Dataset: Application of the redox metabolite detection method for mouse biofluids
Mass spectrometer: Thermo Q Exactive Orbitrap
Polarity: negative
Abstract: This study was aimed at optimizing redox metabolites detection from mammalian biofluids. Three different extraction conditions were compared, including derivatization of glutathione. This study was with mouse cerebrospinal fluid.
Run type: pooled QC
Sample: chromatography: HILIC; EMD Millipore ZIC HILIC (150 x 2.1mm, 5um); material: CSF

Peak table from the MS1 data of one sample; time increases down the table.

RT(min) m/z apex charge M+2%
4.43 145.051 5.2e4 - -
4.43 184.023 5.2e4 - -
4.43 201.021 5.1e4 - -
4.43 257.955 4.4e4 - -
4.43 258.030 4.1e4 - -
4.43 137.967 3.9e4 - -
4.43 229.011 3.6e4 - -
4.43 260.968 2.7e4 - -
4.45 154.087 7.3e4 - -
4.45 241.145 2.5e4 - -
4.48 135.945 8.3e4 - -
4.48 146.025 7.2e4 - -
4.48 135.045 6.7e4 - -
4.48 472.942 4.2e4 - -
4.48 244.008 4.0e4 - -
4.48 239.140 3.8e4 - -
4.48 258.091 3.7e4 - -
4.48 111.020 3.4e4 - -
4.48 454.319 2.1e4 - -
4.50 235.170 9.0e4 - -
4.50 150.002 5.6e4 - -
4.50 185.118 5.2e4 - -
4.50 113.061 3.6e4 - -
4.50 153.092 2.7e4 - -
4.50 268.236 2.6e4 - -
4.50 278.012 2.3e4 - -
4.50 321.019 2.2e4 - -
4.53 171.103 1.2e5 - -
4.53 133.087 8.9e4 - -
4.53 367.358 5.4e4 - -
4.53 228.996 4.1e4 - -
4.53 212.018 3.6e4 - -
4.53 693.129 2.1e4 - -
4.53 344.970 1.9e4 - -
4.55 293.176 1.9e5 - -
4.55 71.014 8.6e4 - -
4.55 280.236 8.4e4 - -
4.55 93.019 4.8e4 - -
4.55 553.004 4.6e4 - -
4.55 257.871 4.4e4 - -
4.55 94.993 4.3e4 - -
4.55 394.756 4.2e4 - -
4.55 309.280 3.3e4 - -
4.55 258.095 3.3e4 - -
4.55 472.942 2.9e4 - -
4.55 337.206 2.7e4 - -
4.55 395.169 2.1e4 - -
4.58 166.054 2.6e5 - -
4.58 154.985 2.4e5 - -
4.58 269.248 2.0e5 1 -
4.58 427.940 1.6e5 - -
4.58 297.153 1.4e5 - -
4.58 217.020 1.3e5 - -
4.58 267.233 1.1e5 - -
4.58 254.221 1.1e5 - -
4.58 312.172 9.6e4 - -
4.58 395.008 8.5e4 - -
4.58 309.984 8.1e4 - -
4.58 213.186 8.0e4 - -
4.58 228.951 7.8e4 - -
4.58 174.002 7.3e4 - -
4.58 120.999 6.7e4 - -
4.58 301.011 5.7e4 - -
4.58 137.036 5.2e4 - -
4.58 86.000 5.1e4 - -
4.58 166.018 4.8e4 - -
4.58 292.965 4.8e4 - -
4.58 395.015 4.8e4 - -
4.58 180.993 4.3e4 - -
4.58 122.001 4.1e4 - -
4.58 196.011 4.1e4 - -
4.58 198.954 3.9e4 - -
4.58 130.931 3.7e4 - -
4.58 259.970 3.6e4 - -
4.58 353.201 3.5e4 - -
4.58 84.332 3.5e4 - -
4.58 84.331 3.4e4 - -
4.58 321.211 3.3e4 - -
4.58 381.982 3.1e4 - -
4.58 298.047 3.1e4 - -
4.58 186.957 3.1e4 - -
4.58 262.977 2.9e4 - -
4.58 257.933 2.8e4 - -
4.58 178.096 2.8e4 - -
4.58 457.943 2.7e4 - -
4.58 335.017 2.5e4 - -
4.58 481.973 2.4e4 - -
4.58 394.877 2.3e4 - -
4.60 499.971 3.9e4 - -
4.60 319.003 1.5e5 1 -
4.60 780.952 9.0e4 - -
4.60 242.221 8.5e4 - -
4.60 425.989 6.6e4 - -
4.60 173.009 6.3e4 - -
4.60 199.022 5.4e4 - -
4.60 241.145 4.5e4 - -
4.60 365.992 4.4e4 - -
4.60 123.986 4.3e4 - -
4.60 728.996 4.3e4 - -
4.60 257.938 4.2e4 - -
4.60 141.092 3.9e4 - -
4.60 278.012 3.9e4 - -
4.60 258.028 3.4e4 - -
4.60 802.934 3.2e4 - -
4.60 247.011 2.9e4 - -
4.60 159.066 2.8e4 - -
4.60 576.917 2.2e4 - -
4.60 372.066 1.8e4 - -
4.60 225.150 1.8e4 - -
4.63 196.040 1.5e5 - -
4.63 273.998 1.3e5 - -
4.63 270.042 8.8e4 - -
4.63 214.009 5.3e4 - -
4.63 131.035 3.8e4 - -
4.63 246.024 3.6e4 - -
4.63 137.941 3.5e4 - -
4.65 726.996 2.6e5 1 -
4.65 170.020 2.1e5 - -
4.65 384.975 1.4e5 - -
4.65 99.009 1.2e5 - -
4.65 261.150 1.1e5 1 -
4.65 364.999 1.0e5 - -
4.65 181.051 7.5e4 - -
4.65 211.010 5.8e4 - -
4.65 166.041 4.0e4 - -
4.65 424.967 3.6e4 - -
4.65 239.140 2.9e4 - -
4.65 227.129 2.8e4 - -
4.65 277.029 2.6e4 - -
4.65 299.044 2.4e4 - -
4.67 364.989 1.7e5 - -
4.68 115.004 8.3e4 - -
4.68 239.202 7.9e4 - -
4.68 145.123 7.0e4 - -
4.68 123.009 6.7e4 - -
4.68 814.923 6.5e4 - -
4.68 277.019 6.3e4 - -
4.68 93.019 5.2e4 - -
4.68 112.052 5.1e4 - -
4.68 202.987 4.7e4 - -
4.68 432.921 4.2e4 - -
4.68 311.296 4.0e4 - -
4.68 629.150 3.5e4 - -
4.68 134.047 3.5e4 - -
4.68 157.012 3.3e4 - -
4.68 321.211 3.3e4 - -
4.68 365.976 3.1e4 - -
4.68 311.995 3.0e4 - -
4.68 223.134 3.0e4 - -
4.68 313.165 2.7e4 - -
4.68 173.082 2.5e4 - -
4.68 301.011 2.4e4 - -
4.70 533.939 1.9e4 - -
4.70 126.986 2.0e5 - -
4.70 371.066 6.8e4 - -
4.70 116.960 5.0e4 - -
4.70 228.024 4.3e4 - -
4.70 353.201 3.9e4 - -
4.70 154.981 3.8e4 - -
4.73 326.188 1.1e5 - -
4.73 179.989 1.0e5 - -
4.73 171.066 5.7e4 - -
4.73 395.008 3.8e4 - -
4.73 177.979 3.8e4 - -
4.73 721.160 3.7e4 - -
4.73 277.144 2.1e4 - -
4.75 186.041 1.5e5 - -
4.75 274.006 5.2e4 - -
4.75 164.989 4.0e4 - -
4.75 187.098 3.8e4 - -
4.75 196.011 3.4e4 - -
4.75 271.035 3.2e4 - -
4.75 414.088 3.0e4 - -
4.75 166.051 2.4e4 - -
4.77 385.979 2.2e4 - -
4.78 84.009 5.7e4 - -
4.78 220.147 5.6e4 - -
4.78 172.142 5.2e4 - -
4.78 230.019 4.6e4 - -
4.78 199.098 3.6e4 - -
4.78 116.080 3.6e4 - -
4.78 182.010 3.6e4 - -
4.78 93.018 2.4e4 - -
4.78 352.981 2.2e4 - -
4.78 259.970 2.2e4 - -
4.80 139.989 2.5e5 - -
4.80 95.980 2.5e5 - -
4.80 140.982 2.1e5 - -
4.80 153.992 1.5e5 - -
4.80 432.921 5.0e4 - -
4.80 202.036 4.5e4 - -
4.80 460.330 4.5e4 - -
4.80 367.358 3.6e4 - -
4.80 256.973 3.1e4 - -
4.80 198.002 3.1e4 - -
4.80 137.024 3.1e4 - -
4.80 299.044 3.0e4 - -
4.80 394.752 2.7e4 - -
4.80 490.412 2.5e4 - -
4.80 395.173 2.3e4 - -
